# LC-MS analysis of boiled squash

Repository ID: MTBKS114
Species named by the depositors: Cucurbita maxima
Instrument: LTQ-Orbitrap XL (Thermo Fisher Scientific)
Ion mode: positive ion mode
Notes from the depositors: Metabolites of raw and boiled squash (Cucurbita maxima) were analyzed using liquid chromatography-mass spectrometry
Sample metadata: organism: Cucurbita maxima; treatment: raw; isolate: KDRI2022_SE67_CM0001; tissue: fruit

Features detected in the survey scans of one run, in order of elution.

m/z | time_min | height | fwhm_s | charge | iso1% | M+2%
885.249 | 6.49 | 1.2e5 | 8 | - | - | -
981.474 | 6.49 | 1.1e5 | 9 | 2 | 89 | -
487.213 | 6.49 | 1.1e5 | 6 | - | - | -
218.113 | 6.49 | 9.4e4 | 6 | - | - | -
147.113 | 6.49 | 8.3e4 | 8 | - | - | -
127.050 | 6.51 | 5.9e5 | 6 | - | - | -
255.107 | 6.51 | 5.5e5 | 6 | - | - | -
272.134 | 6.51 | 4.0e5 | 6 | 1 | 8 | -
957.370 | 6.51 | 4.0e5 | 8 | 2 | 82 | -
786.311 | 6.51 | 2.2e5 | 8 | 2 | 74 | -
293.063 | 6.51 | 1.8e5 | 8 | - | - | -
235.185 | 6.51 | 9.3e4 | 21 | - | - | -
625.276 | 6.51 | 8.1e4 | 21 | - | - | -
783.217 | 6.51 | 8.1e4 | 6 | - | - | -
541.141 | 6.51 | 7.5e4 | 9 | - | - | -
1386.500 | 6.54 | 4.0e5 | 8 | 1 | 62 | 26
1065.313 | 6.54 | 2.9e5 | 8 | 1 | 35 | -
1128.428 | 6.54 | 2.9e5 | 8 | 2 | 86 | -
370.171 | 6.54 | 2.1e5 | 8 | - | - | -
286.113 | 6.54 | 1.8e5 | 8 | - | - | -
269.087 | 6.54 | 1.3e5 | 8 | - | - | -
707.222 | 6.54 | 1.1e5 | 26 | 1 | 27 | -
1407.429 | 6.54 | 1.1e5 | 6 | 1 | 44 | -
386.166 | 6.54 | 8.6e4 | 28 | - | - | -
712.200 | 6.54 | 7.5e4 | 6 | - | - | -
337.160 | 6.54 | 7.2e4 | 6 | - | - | -
138.055 | 6.56 | 4.6e5 | 5 | - | - | -
276.119 | 6.56 | 3.5e5 | 8 | - | - | -
231.134 | 6.56 | 2.5e5 | 6 | - | - | -
288.155 | 6.56 | 2.4e5 | 8 | - | - | -
800.303 | 6.56 | 2.0e5 | 6 | 1 | 32 | -
361.134 | 6.56 | 2.0e5 | 14 | - | - | -
227.112 | 6.56 | 1.1e5 | 9 | - | - | -
117.068 | 6.56 | 1.1e5 | 6 | - | - | -
1142.420 | 6.56 | 9.1e4 | 6 | - | - | -
277.092 | 6.56 | 6.8e4 | 12 | - | - | -
325.092 | 6.56 | 6.7e4 | 11 | - | - | -
430.192 | 6.59 | 4.7e5 | 9 | 1 | 17 | -
363.069 | 6.59 | 4.6e5 | 11 | 1 | 10 | 7
116.072 | 6.59 | 4.6e5 | 8 | - | - | -
116.068 | 6.59 | 3.4e5 | 6 | - | - | -
525.121 | 6.59 | 2.6e5 | 9 | - | - | -
666.245 | 6.59 | 1.9e5 | 9 | - | - | -
1027.357 | 6.59 | 1.5e5 | 15 | - | - | -
620.240 | 6.59 | 1.4e5 | 8 | - | - | -
247.081 | 6.59 | 1.3e5 | 11 | - | - | -
687.175 | 6.59 | 7.7e4 | 9 | - | - | -
504.192 | 6.61 | 6.4e5 | 11 | 1 | 21 | -
271.081 | 6.61 | 6.0e5 | 11 | 1 | 13 | -
259.081 | 6.61 | 4.6e5 | 14 | 1 | 10 | -
821.304 | 6.61 | 1.6e5 | 11 | 1 | 38 | -
223.060 | 6.61 | 1.4e5 | 9 | - | - | -
811.272 | 6.61 | 1.4e5 | 9 | 1 | 40 | -
1369.471 | 6.61 | 9.9e4 | 12 | 1 | 62 | 27
307.102 | 6.64 | 4.9e5 | 14 | - | - | -
659.251 | 6.64 | 4.9e5 | 11 | 1 | 28 | -
115.087 | 6.64 | 4.5e5 | 6 | - | - | -
365.105 | 6.64 | 4.2e5 | 15 | 1 | 10 | -
109.028 | 6.64 | 2.6e5 | 14 | - | - | -
326.011 | 6.64 | 1.9e5 | 11 | 1 | 14 | 97
148.097 | 6.64 | 1.6e5 | 12 | - | - | -
306.129 | 6.64 | 1.1e5 | 8 | - | - | -
101.071 | 6.64 | 7.8e4 | 6 | - | - | -
983.357 | 6.64 | 7.3e4 | 8 | - | - | -
497.198 | 6.66 | 5.2e5 | 9 | 1 | 22 | -
665.261 | 6.66 | 3.7e5 | 9 | 1 | 23 | -
523.187 | 6.66 | 2.3e5 | 18 | - | - | -
345.177 | 6.66 | 1.4e5 | 12 | - | - | -
845.325 | 6.66 | 1.1e5 | 11 | - | - | -
1187.441 | 6.66 | 8.3e4 | 9 | - | - | -
490.213 | 6.66 | 8.2e4 | 6 | - | - | -
366.139 | 6.66 | 7.2e4 | 17 | - | - | -
522.149 | 6.69 | 4.1e5 | 8 | 1 | 18 | -
839.314 | 6.69 | 3.5e5 | 15 | 1 | 47 | 9
147.022 | 6.69 | 1.4e5 | 8 | - | - | -
1001.367 | 6.69 | 1.0e5 | 12 | 1 | 47 | -
146.117 | 6.69 | 1.0e5 | 8 | - | - | -
1189.408 | 6.69 | 9.3e4 | 12 | - | - | -
335.145 | 6.69 | 7.3e4 | 18 | - | - | -
174.089 | 6.69 | 6.9e4 | 17 | - | - | -
1019.378 | 6.72 | 5.1e5 | 11 | 1 | 40 | 13
176.011 | 6.72 | 2.9e5 | 6 | - | - | -
186.076 | 6.72 | 2.3e5 | 17 | - | - | -
1181.431 | 6.72 | 1.7e5 | 9 | 1 | 49 | 22
550.234 | 6.72 | 1.1e5 | 11 | - | - | -
173.095 | 6.72 | 1.1e5 | 20 | - | - | -
547.234 | 6.74 | 5.0e5 | 7 | 1 | 19 | -
1199.442 | 6.74 | 1.6e5 | 11 | 1 | 55 | -
709.288 | 6.74 | 1.3e5 | 7 | - | - | -
1361.495 | 6.74 | 9.5e4 | 8 | 1 | 63 | -
173.096 | 6.74 | 9.3e4 | 11 | - | - | -
173.089 | 6.74 | 8.8e4 | 11 | - | - | -
394.182 | 6.74 | 8.6e4 | 7 | - | - | -
138.060 | 6.77 | 3.7e5 | 11 | 1 | 19 | 70
138.048 | 6.77 | 3.3e5 | 7 | - | - | -
138.062 | 6.77 | 3.2e5 | 7 | - | - | -
746.328 | 6.77 | 3.2e5 | 18 | 1 | 40 | -
353.155 | 6.77 | 2.4e5 | 20 | - | - | -
644.253 | 6.77 | 2.0e5 | 8 | 1 | 28 | -
190.119 | 6.77 | 1.7e5 | 8 | - | - | -
138.102 | 6.77 | 1.3e5 | 11 | - | - | -
138.008 | 6.77 | 1.1e5 | 8 | - | - | -
138.037 | 6.77 | 1.1e5 | 9 | - | - | -
138.072 | 6.77 | 1.0e5 | 6 | - | - | -
485.198 | 6.77 | 1.0e5 | 8 | - | - | -
131.082 | 6.77 | 9.8e4 | 17 | - | - | -
541.141 | 6.77 | 6.8e4 | 15 | - | - | -
332.155 | 6.79 | 4.3e5 | 8 | - | - | -
627.234 | 6.79 | 4.1e5 | 11 | 1 | 27 | -
457.203 | 6.79 | 4.1e5 | 6 | - | - | -
599.239 | 6.79 | 3.9e5 | 6 | - | - | -
135.065 | 6.79 | 2.8e5 | 9 | - | - | -
447.171 | 6.79 | 2.5e5 | 9 | 1 | 25 | -
487.213 | 6.79 | 2.4e5 | 6 | - | - | -
657.245 | 6.79 | 1.4e5 | 8 | - | - | -
330.176 | 6.79 | 1.3e5 | 8 | - | - | -
609.224 | 6.79 | 1.3e5 | 9 | - | - | -
138.047 | 6.79 | 9.6e4 | 11 | - | - | -
360.186 | 6.79 | 7.7e4 | 8 | - | - | -
183.086 | 6.79 | 7.5e4 | 11 | - | - | -
226.071 | 6.79 | 6.7e4 | 6 | - | - | -
327.128 | 6.81 | 5.4e5 | 9 | 1 | 10 | -
272.113 | 6.81 | 4.2e5 | 8 | - | - | -
178.071 | 6.81 | 4.1e5 | 6 | - | - | -
223.081 | 6.81 | 3.4e5 | 8 | - | - | -
353.084 | 6.81 | 3.0e5 | 8 | - | - | -
344.155 | 6.81 | 2.4e5 | 21 | - | - | -
197.102 | 6.81 | 1.4e5 | 8 | - | - | -
770.153 | 6.81 | 1.3e5 | 8 | - | - | -
465.181 | 6.81 | 1.3e5 | 8 | - | - | -
191.103 | 6.81 | 1.3e5 | 8 | - | - | -
219.097 | 6.81 | 1.2e5 | 9 | - | - | -
258.118 | 6.81 | 1.1e5 | 9 | - | - | -
477.181 | 6.81 | 1.1e5 | 8 | - | - | -
187.060 | 6.81 | 8.2e4 | 9 | - | - | -
507.192 | 6.81 | 7.8e4 | 6 | - | - | -
665.190 | 6.81 | 7.7e4 | 6 | - | - | -
476.161 | 6.81 | 6.7e4 | 21 | - | - | -
171.076 | 6.84 | 4.9e5 | 8 | - | - | -
335.064 | 6.84 | 2.2e5 | 8 | - | - | -
428.036 | 6.84 | 1.6e5 | 10 | - | - | -
167.091 | 6.84 | 1.1e5 | 8 | - | - | -
272.134 | 6.84 | 1.0e5 | 8 | - | - | -
373.134 | 6.84 | 9.9e4 | 8 | - | - | -
255.107 | 6.84 | 8.5e4 | 7 | - | - | -
309.118 | 6.84 | 8.2e4 | 10 | - | - | -
149.081 | 6.84 | 7.7e4 | 9 | - | - | -
287.079 | 6.84 | 6.6e4 | 7 | - | - | -
425.176 | 6.87 | 3.4e5 | 7 | - | - | -
610.219 | 6.87 | 3.3e5 | 9 | 1 | 19 | -
134.027 | 6.87 | 2.8e5 | 7 | - | - | -
207.050 | 6.87 | 1.7e5 | 18 | - | - | -
981.474 | 6.87 | 1.3e5 | 19 | - | - | -
308.134 | 6.87 | 1.2e5 | 7 | - | - | -
102.091 | 6.87 | 1.1e5 | 24 | - | - | -
631.148 | 6.87 | 9.9e4 | 5 | - | - | -
625.185 | 6.87 | 9.6e4 | 9 | - | - | -
929.346 | 6.87 | 8.7e4 | 8 | - | - | -
370.083 | 6.87 | 7.4e4 | 16 | - | - | -
130.086 | 6.90 | 6.0e5 | 9 | - | - | -
864.319 | 6.90 | 4.6e5 | 10 | 1 | 33 | 9
176.092 | 6.90 | 3.2e5 | 9 | - | - | -
189.039 | 6.90 | 3.0e5 | 15 | - | - | -
1026.373 | 6.90 | 2.2e5 | 9 | 1 | 37 | -
160.097 | 6.90 | 2.0e5 | 9 | - | - | -
1206.436 | 6.90 | 1.7e5 | 19 | 1 | 41 | 17
885.249 | 6.90 | 1.6e5 | 12 | 1 | 40 | -
225.060 | 6.90 | 1.1e5 | 15 | - | - | -
527.158 | 6.90 | 1.0e5 | 10 | - | - | -
1062.501 | 6.90 | 9.1e4 | 9 | 2 | 106 | -
1047.302 | 6.90 | 8.0e4 | 7 | - | - | -
330.130 | 6.90 | 6.7e4 | 7 | - | - | -
224.076 | 6.93 | 2.5e5 | 15 | - | - | -
1139.652 | 6.93 | 1.1e5 | 16 | 1 | 80 | 27
271.042 | 6.93 | 9.7e4 | 7 | - | - | -
126.066 | 6.96 | 3.8e5 | 7 | - | - | -
767.257 | 6.96 | 2.8e5 | 7 | 1 | 30 | -
295.102 | 6.96 | 2.0e5 | 15 | - | - | -
566.175 | 6.96 | 1.7e5 | 8 | - | - | -
323.145 | 6.96 | 1.6e5 | 10 | - | - | -
672.256 | 6.96 | 1.5e5 | 18 | 1 | 24 | -
270.118 | 6.96 | 1.2e5 | 16 | - | - | -
358.161 | 6.96 | 9.1e4 | 8 | - | - | -
947.320 | 6.96 | 9.0e4 | 7 | - | - | -
224.059 | 6.98 | 6.1e5 | 7 | - | - | -
517.224 | 6.98 | 6.0e5 | 7 | 1 | 18 | -
580.154 | 6.98 | 5.1e5 | 8 | 1 | 15 | -
351.069 | 6.98 | 2.6e5 | 8 | - | - | -
679.277 | 6.98 | 2.4e5 | 10 | 1 | 28 | -
487.213 | 6.98 | 2.0e5 | 7 | - | - | -
445.193 | 6.98 | 1.9e5 | 8 | - | - | -
112.076 | 6.98 | 1.5e5 | 8 | - | - | -
981.975 | 6.98 | 1.0e5 | 21 | 2 | 65 | -
742.207 | 6.98 | 9.9e4 | 10 | 1 | 35 | -
464.197 | 6.98 | 7.5e4 | 13 | - | - | -
346.161 | 6.98 | 6.9e4 | 7 | - | - | -
372.545 | 7.01 | 5.3e5 | 8 | 2 | 23 | -
277.103 | 7.01 | 4.3e5 | 11 | - | - | -
129.102 | 7.01 | 1.7e5 | 8 | - | - | -
165.076 | 7.01 | 1.3e5 | 16 | - | - | -
143.034 | 7.01 | 1.2e5 | 43 | - | - | -
119.016 | 7.01 | 1.2e5 | 6 | - | - | -
742.035 | 7.01 | 1.1e5 | 6 | - | - | -
136.043 | 7.01 | 1.1e5 | 10 | - | - | -
259.092 | 7.01 | 7.2e4 | 6 | - | - | -
203.103 | 7.01 | 6.7e4 | 9 | - | - | -
572.230 | 7.04 | 3.7e5 | 6 | - | - | -
233.063 | 7.04 | 3.4e5 | 6 | - | - | -
256.139 | 7.04 | 2.4e5 | 8 | - | - | -
286.113 | 7.04 | 2.4e5 | 8 | - | - | -
175.060 | 7.04 | 2.2e5 | 6 | - | - | -
490.177 | 7.04 | 2.1e5 | 8 | - | - | -
355.123 | 7.04 | 1.3e5 | 8 | - | - | -
475.074 | 7.04 | 1.2e5 | 6 | - | - | -
252.108 | 7.04 | 1.1e5 | 11 | - | - | -
255.097 | 7.04 | 9.6e4 | 6 | - | - | -
307.042 | 7.04 | 8.8e4 | 6 | - | - | -
320.109 | 7.04 | 7.0e4 | 11 | - | - | -
206.102 | 7.06 | 4.3e5 | 6 | - | - | -
324.165 | 7.06 | 3.3e5 | 6 | - | - | -
276.048 | 7.06 | 2.5e5 | 5 | - | - | -
231.111 | 7.06 | 2.4e5 | 6 | - | - | -
178.071 | 7.06 | 2.1e5 | 8 | - | - | -
404.140 | 7.06 | 2.0e5 | 11 | - | - | -
484.116 | 7.06 | 1.7e5 | 6 | - | - | -
222.061 | 7.06 | 1.2e5 | 12 | - | - | -
203.223 | 7.06 | 9.9e4 | 21 | - | - | -
164.055 | 7.06 | 8.4e4 | 8 | - | - | -
742.261 | 7.06 | 8.0e4 | 6 | - | - | -
137.081 | 7.09 | 6.0e5 | 12 | - | - | -
471.208 | 7.09 | 5.4e5 | 6 | - | - | -
492.192 | 7.09 | 5.1e5 | 6 | - | - | -
101.060 | 7.09 | 4.8e5 | 10 | - | - | -
187.108 | 7.09 | 4.4e5 | 6 | - | - | -
348.140 | 7.09 | 3.6e5 | 6 | - | - | -
230.096 | 7.09 | 2.8e5 | 6 | - | - | -
239.102 | 7.09 | 2.5e5 | 6 | - | - | -
325.043 | 7.09 | 2.2e5 | 7 | - | - | -
513.121 | 7.09 | 1.5e5 | 9 | - | - | -
324.129 | 7.09 | 1.4e5 | 6 | - | - | -
341.101 | 7.09 | 1.3e5 | 6 | - | - | -
622.219 | 7.09 | 8.9e4 | 7 | - | - | -
217.118 | 7.11 | 6.3e5 | 6 | - | - | -
148.097 | 7.11 | 6.3e5 | 15 | - | - | -
607.208 | 7.11 | 6.2e5 | 6 | - | - | -
263.124 | 7.11 | 6.0e5 | 6 | - | - | -
339.092 | 7.11 | 5.4e5 | 7 | - | - | -
220.118 | 7.11 | 5.4e5 | 4 | - | - | -
669.173 | 7.11 | 5.2e5 | 4 | - | - | -
226.082 | 7.11 | 5.1e5 | 4 | - | - | -
599.204 | 7.11 | 5.1e5 | 4 | - | - | -
104.107 | 7.11 | 4.8e5 | 6 | - | - | -
107.070 | 7.11 | 4.6e5 | 6 | - | - | -
299.134 | 7.11 | 4.3e5 | 12 | 1 | 10 | -
151.081 | 7.11 | 4.2e5 | 4 | - | - | -
160.097 | 7.11 | 3.8e5 | 6 | - | - | -
238.103 | 7.11 | 3.4e5 | 4 | - | - | -
661.170 | 7.11 | 3.4e5 | 4 | - | - | -
418.134 | 7.11 | 3.3e5 | 6 | - | - | -
537.239 | 7.11 | 3.0e5 | 4 | - | - | -
629.215 | 7.11 | 3.0e5 | 4 | - | - | -
218.066 | 7.11 | 2.9e5 | 6 | - | - | -
192.050 | 7.11 | 2.9e5 | 6 | - | - | -
624.235 | 7.11 | 2.5e5 | 7 | - | - | -
236.076 | 7.11 | 2.4e5 | 6 | - | - | -
249.072 | 7.11 | 2.4e5 | 4 | - | - | -
200.139 | 7.11 | 2.3e5 | 4 | - | - | -
482.107 | 7.11 | 2.2e5 | 6 | - | - | -
567.249 | 7.11 | 2.0e5 | 6 | - | - | -
300.129 | 7.11 | 1.9e5 | 7 | - | - | -
265.092 | 7.11 | 1.8e5 | 10 | - | - | -
128.071 | 7.11 | 1.8e5 | 16 | - | - | -
337.089 | 7.11 | 1.7e5 | 18 | - | - | -
754.298 | 7.11 | 1.7e5 | 4 | - | - | -
314.181 | 7.11 | 1.7e5 | 13 | - | - | -
276.119 | 7.11 | 1.6e5 | 7 | - | - | -
119.070 | 7.11 | 1.6e5 | 11 | - | - | -
475.166 | 7.11 | 1.5e5 | 6 | - | - | -
369.044 | 7.11 | 1.5e5 | 9 | - | - | -
130.096 | 7.11 | 1.4e5 | 4 | - | - | -
123.011 | 7.11 | 1.4e5 | 6 | - | - | -
772.337 | 7.11 | 1.1e5 | 4 | - | - | -
231.097 | 7.11 | 9.9e4 | 7 | - | - | -
340.124 | 7.11 | 9.2e4 | 7 | - | - | -
467.162 | 7.11 | 9.2e4 | 8 | - | - | -
202.107 | 7.11 | 9.1e4 | 17 | - | - | -
133.050 | 7.11 | 8.9e4 | 10 | - | - | -
173.056 | 7.11 | 8.2e4 | 7 | - | - | -
218.102 | 7.11 | 7.8e4 | 7 | - | - | -
157.097 | 7.11 | 7.3e4 | 6 | - | - | -
323.097 | 7.11 | 6.7e4 | 9 | - | - | -
642.260 | 7.14 | 6.4e5 | 6 | - | - | -
162.076 | 7.14 | 6.4e5 | 7 | - | - | -
308.082 | 7.14 | 6.1e5 | 30 | - | - | -
141.018 | 7.14 | 5.5e5 | 6 | - | - | -
316.160 | 7.14 | 5.4e5 | 9 | 1 | 10 | -
476.126 | 7.14 | 5.1e5 | 6 | - | - | -
275.124 | 7.14 | 4.5e5 | 9 | - | - | -
554.208 | 7.14 | 4.4e5 | 6 | - | - | -
303.155 | 7.14 | 4.0e5 | 6 | - | - | -
346.124 | 7.14 | 2.9e5 | 6 | - | - | -
649.220 | 7.14 | 2.6e5 | 6 | - | - | -
456.146 | 7.14 | 2.5e5 | 6 | 2 | 38 | -
610.184 | 7.14 | 2.5e5 | 9 | - | - | -
144.040 | 7.14 | 2.1e5 | 6 | - | - | -
360.140 | 7.14 | 2.0e5 | 9 | - | - | -
524.197 | 7.14 | 1.9e5 | 6 | - | - | -
310.149 | 7.14 | 1.6e5 | 7 | - | - | -
536.161 | 7.14 | 1.5e5 | 9 | - | - | -
123.055 | 7.14 | 1.4e5 | 10 | - | - | -
559.168 | 7.14 | 1.2e5 | 7 | 2 | 48 | -
848.303 | 7.14 | 1.1e5 | 6 | - | - | -
568.187 | 7.14 | 1.0e5 | 4 | - | - | -
190.107 | 7.14 | 7.8e4 | 7 | - | - | -
245.077 | 7.14 | 7.6e4 | 6 | - | - | -
398.202 | 7.16 | 6.3e5 | 6 | - | - | -
686.250 | 7.16 | 5.4e5 | 7 | 1 | 22 | -
132.090 | 7.16 | 2.3e5 | 6 | - | - | -
131.083 | 7.16 | 1.9e5 | 6 | - | - | -
428.212 | 7.16 | 1.8e5 | 6 | - | - | -
472.202 | 7.16 | 1.6e5 | 6 | - | - | -
407.202 | 7.16 | 1.4e5 | 4 | - | - | -
308.583 | 7.16 | 1.1e5 | 12 | - | - | -
354.139 | 7.16 | 1.1e5 | 4 | - | - | -
746.099 | 7.16 | 1.0e5 | 6 | - | - | -
197.048 | 7.16 | 9.0e4 | 10 | - | - | -
135.029 | 7.16 | 9.0e4 | 7 | - | - | -
975.456 | 7.16 | 7.1e4 | 7 | 2 | 116 | -
340.160 | 7.16 | 6.7e4 | 6 | - | - | -
478.141 | 7.19 | 5.8e5 | 13 | 2 | 29 | -
148.060 | 7.19 | 5.0e5 | 15 | - | - | -
456.171 | 7.19 | 2.4e5 | 9 | 1 | 19 | -
448.167 | 7.19 | 2.2e5 | 9 | 1 | 11 | -
245.113 | 7.19 | 1.2e5 | 13 | - | - | -
416.212 | 7.21 | 4.3e5 | 10 | 1 | 17 | -
328.160 | 7.21 | 2.7e5 | 9 | - | - | -
280.139 | 7.21 | 2.7e5 | 13 | 1 | 14 | -
233.113 | 7.21 | 2.4e5 | 18 | - | - | -
119.083 | 7.21 | 2.0e5 | 12 | - | - | -
204.123 | 7.21 | 1.1e5 | 7 | - | - | -
622.255 | 7.21 | 1.0e5 | 10 | 1 | 35 | -
381.079 | 7.23 | 5.7e5 | 18 | - | - | -
349.135 | 7.23 | 5.0e5 | 12 | 1 | 12 | -
342.139 | 7.23 | 2.6e5 | 13 | 1 | 9 | -
298.150 | 7.23 | 1.6e5 | 12 | - | - | -
191.116 | 7.23 | 9.1e4 | 9 | - | - | -
356.155 | 7.23 | 7.9e4 | 10 | - | - | -
202.017 | 7.23 | 7.8e4 | 15 | - | - | -
314.127 | 7.23 | 7.4e4 | 7 | - | - | -
190.122 | 7.23 | 7.1e4 | 9 | - | - | -
508.363 | 7.23 | 7.1e4 | 12 | - | - | -
1218.776 | 7.28 | 7.6e4 | 12 | 1 | 89 | 36
638.172 | 7.28 | 7.4e4 | 13 | 1 | 33 | -
354.176 | 7.28 | 6.7e4 | 10 | - | - | -
570.171 | 7.31 | 1.0e5 | 12 | - | - | -
457.229 | 7.31 | 8.2e4 | 13 | - | - | -
576.207 | 7.31 | 7.0e4 | 18 | - | - | -
308.099 | 7.38 | 4.1e5 | 20 | 1 | 11 | 28
812.260 | 7.38 | 8.8e4 | 21 | - | - | -
308.077 | 7.41 | 1.2e5 | 25 | 1 | 25 | 23
308.069 | 7.41 | 9.2e4 | 20 | - | - | -
920.244 | 7.41 | 7.0e4 | 15 | 1 | 36 | -
346.047 | 7.43 | 4.4e5 | 26 | 1 | 11 | 6
922.259 | 7.43 | 3.5e5 | 12 | 1 | 31 | 9
179.049 | 7.43 | 3.2e5 | 22 | - | - | -
963.957 | 7.43 | 1.9e5 | 23 | 2 | 100 | -
653.131 | 7.43 | 1.2e5 | 19 | 1 | 23 | -
916.365 | 7.43 | 8.6e4 | 19 | - | - | -
309.100 | 7.43 | 6.9e4 | 14 | - | - | -
218.102 | 7.46 | 1.8e5 | 14 | - | - | -
308.112 | 7.46 | 8.8e4 | 19 | - | - | -
247.129 | 7.46 | 7.8e4 | 19 | - | - | -
308.067 | 7.49 | 9.4e4 | 19 | - | - | -
308.064 | 7.51 | 6.6e4 | 22 | - | - | -
308.085 | 7.54 | 4.6e5 | 13 | - | - | -
235.175 | 7.54 | 1.1e5 | 66 | - | - | -
229.975 | 7.57 | 1.7e5 | 71 | - | - | -
249.206 | 7.57 | 9.3e4 | 301 | - | - | -
964.960 | 7.57 | 9.2e4 | 25 | - | - | -
145.050 | 7.59 | 6.2e5 | 19 | - | - | -
235.184 | 7.59 | 1.4e5 | 64 | - | - | -
369.011 | 7.59 | 8.6e4 | 70 | - | - | -
179.064 | 7.59 | 7.4e4 | 226 | - | - | -
330.073 | 7.62 | 6.7e4 | 28 | - | - | -
177.023 | 7.64 | 7.6e4 | 56 | - | - | -
294.264 | 7.84 | 7.0e4 | 161 | - | - | -
235.176 | 7.89 | 9.6e4 | 30 | - | - | -
189.087 | 7.89 | 7.8e4 | 38 | - | - | -
145.050 | 7.92 | 5.9e5 | 15 | - | - | -
1146.754 | 7.92 | 1.3e5 | 128 | 1 | 74 | 29
223.064 | 7.92 | 9.9e4 | 132 | - | - | -
236.178 | 8.01 | 6.8e4 | 189 | - | - | -
436.342 | 8.06 | 8.4e4 | 149 | - | - | -
306.997 | 8.06 | 6.6e4 | 71 | - | - | -
174.076 | 8.12 | 8.2e4 | 32 | - | - | -
321.962 | 8.12 | 6.7e4 | 43 | - | - | -
293.008 | 8.17 | 3.1e5 | 74 | - | - | -
335.074 | 8.17 | 6.6e4 | 35 | - | - | -
219.026 | 8.20 | 1.4e5 | 67 | - | - | -
154.002 | 8.23 | 2.4e5 | 72 | - | - | -
